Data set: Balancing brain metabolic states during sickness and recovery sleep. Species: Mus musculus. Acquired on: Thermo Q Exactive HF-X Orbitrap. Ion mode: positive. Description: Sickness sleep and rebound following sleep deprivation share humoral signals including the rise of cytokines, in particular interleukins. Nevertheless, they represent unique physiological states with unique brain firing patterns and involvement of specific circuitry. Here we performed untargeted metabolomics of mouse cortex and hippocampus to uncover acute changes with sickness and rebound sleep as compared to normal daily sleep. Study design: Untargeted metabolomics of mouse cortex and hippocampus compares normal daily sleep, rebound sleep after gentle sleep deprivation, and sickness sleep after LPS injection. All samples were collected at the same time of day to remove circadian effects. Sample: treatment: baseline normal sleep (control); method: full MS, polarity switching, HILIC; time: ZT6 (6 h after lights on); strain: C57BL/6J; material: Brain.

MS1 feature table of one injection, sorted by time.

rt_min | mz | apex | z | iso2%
8.41 | 301.0394 | 1.5e5 | - | -
8.41 | 425.1362 | 1.2e5 | - | -
8.43 | 124.0729 | 2.4e6 | - | -
8.43 | 118.1225 | 5.0e5 | - | -
8.45 | 83.0603 | 9.5e5 | - | -
8.45 | 258.9196 | 1.5e5 | - | -
8.45 | 283.0572 | 1.2e5 | - | -
8.47 | 104.0791 | 2.4e5 | - | -
8.47 | 301.0678 | 2.2e5 | - | -
8.47 | 245.1493 | 1.4e5 | - | -
8.47 | 323.0495 | 1.2e5 | - | -
8.47 | 69.0699 | 1.1e5 | - | -
8.49 | 212.0896 | 1.0e6 | - | -
8.49 | 100.1120 | 1.8e5 | - | -
8.53 | 338.2531 | 1.4e5 | - | -
8.53 | 136.0617 | 1.2e5 | - | -
8.54 | 190.1072 | 1.6e6 | - | -
8.54 | 126.0218 | 4.2e5 | - | -
8.54 | 195.1226 | 3.1e5 | - | -
8.54 | 123.0844 | 2.5e5 | - | -
8.54 | 126.0313 | 2.1e5 | - | -
8.54 | 104.0791 | 1.9e5 | - | -
8.54 | 205.0859 | 1.8e5 | - | -
8.54 | 271.9747 | 1.5e5 | - | -
8.54 | 354.9072 | 1.3e5 | - | -
8.54 | 174.9821 | 1.2e5 | - | -
8.54 | 332.9253 | 1.2e5 | - | -
8.54 | 314.9148 | 1.2e5 | - | -
8.56 | 261.1205 | 1.2e5 | - | -
8.58 | 132.1018 | 2.1e6 | - | -
8.58 | 276.9301 | 2.7e5 | - | -
8.60 | 258.1097 | 7.8e5 | - | -
8.60 | 122.0841 | 2.1e5 | - | -
8.60 | 474.8926 | 1.4e5 | - | -
8.62 | 212.1006 | 6.7e5 | - | -
8.62 | 391.9598 | 5.3e5 | 1 | 14
8.62 | 254.9481 | 4.7e5 | - | -
8.64 | 139.0266 | 4.7e5 | - | -
8.64 | 94.0646 | 3.0e5 | - | -
8.64 | 396.9154 | 2.4e5 | 1 | -
8.64 | 469.9373 | 1.9e5 | - | -
8.64 | 217.0039 | 1.2e5 | - | -
8.70 | 212.1200 | 5.7e5 | - | -
8.71 | 83.0603 | 8.4e5 | - | -
8.71 | 212.0900 | 6.9e5 | - | -
8.71 | 332.1931 | 2.5e5 | - | -
8.71 | 122.0842 | 1.4e5 | - | -
8.71 | 98.0712 | 1.1e5 | - | -
8.73 | 93.0587 | 5.0e5 | - | -
8.73 | 172.0393 | 1.2e5 | - | -
8.73 | 135.0885 | 1.2e5 | - | -
8.75 | 270.0255 | 2.5e5 | - | -
8.75 | 96.0662 | 1.2e5 | - | -
8.75 | 592.4535 | 1.1e5 | - | -
8.77 | 124.0967 | 1.9e6 | 1 | -
8.77 | 201.1960 | 5.9e5 | - | -
8.77 | 212.0693 | 4.9e5 | - | -
8.77 | 90.0549 | 2.4e5 | - | -
8.77 | 348.0697 | 2.0e5 | - | -
8.77 | 436.1777 | 1.8e5 | - | -
8.81 | 118.0791 | 2.3e6 | - | -
8.81 | 313.9827 | 4.7e5 | - | -
8.85 | 365.1048 | 7.2e5 | 1 | -
8.85 | 346.0088 | 1.8e5 | - | -
8.85 | 390.9635 | 1.5e5 | - | -
8.85 | 309.0939 | 1.3e5 | - | -
8.85 | 123.0402 | 1.1e5 | - | -
8.87 | 212.0900 | 7.3e5 | - | -
8.89 | 86.0600 | 1.1e6 | - | -
8.89 | 129.0657 | 1.4e5 | - | -
8.89 | 312.9864 | 1.1e5 | - | -
8.90 | 132.1018 | 1.9e6 | - | -
8.90 | 308.0906 | 8.6e5 | - | -
8.90 | 156.0767 | 2.2e5 | - | -
8.92 | 154.0741 | 1.4e6 | - | -
8.92 | 219.9939 | 1.6e5 | - | -
8.94 | 160.9665 | 3.8e5 | - | -
8.94 | 165.0819 | 1.3e5 | - | -
8.94 | 105.0697 | 1.3e5 | - | -
8.96 | 147.0763 | 2.4e6 | - | -
8.96 | 212.0692 | 4.7e5 | - | -
8.96 | 165.0703 | 3.5e5 | - | -
8.96 | 217.0817 | 1.1e5 | - | -
8.98 | 100.0555 | 1.7e5 | - | -
9.00 | 165.0923 | 3.2e5 | - | -
9.00 | 165.0836 | 3.2e5 | - | -
9.00 | 165.1058 | 3.0e5 | - | -
9.00 | 117.0757 | 2.4e5 | - | -
9.00 | 165.0937 | 1.4e5 | - | -
9.00 | 212.1130 | 1.4e5 | - | -
9.02 | 147.0763 | 3.1e6 | 1 | -
9.02 | 158.1538 | 3.1e6 | - | -
9.02 | 132.1018 | 2.3e6 | - | -
9.02 | 164.0846 | 2.2e6 | - | -
9.02 | 153.0708 | 1.7e6 | - | -
9.02 | 130.0498 | 1.6e6 | 1 | -
9.02 | 102.1277 | 1.2e6 | - | -
9.02 | 84.0444 | 3.4e5 | - | -
9.02 | 102.0712 | 2.1e5 | - | -
9.04 | 154.1002 | 1.3e5 | - | -
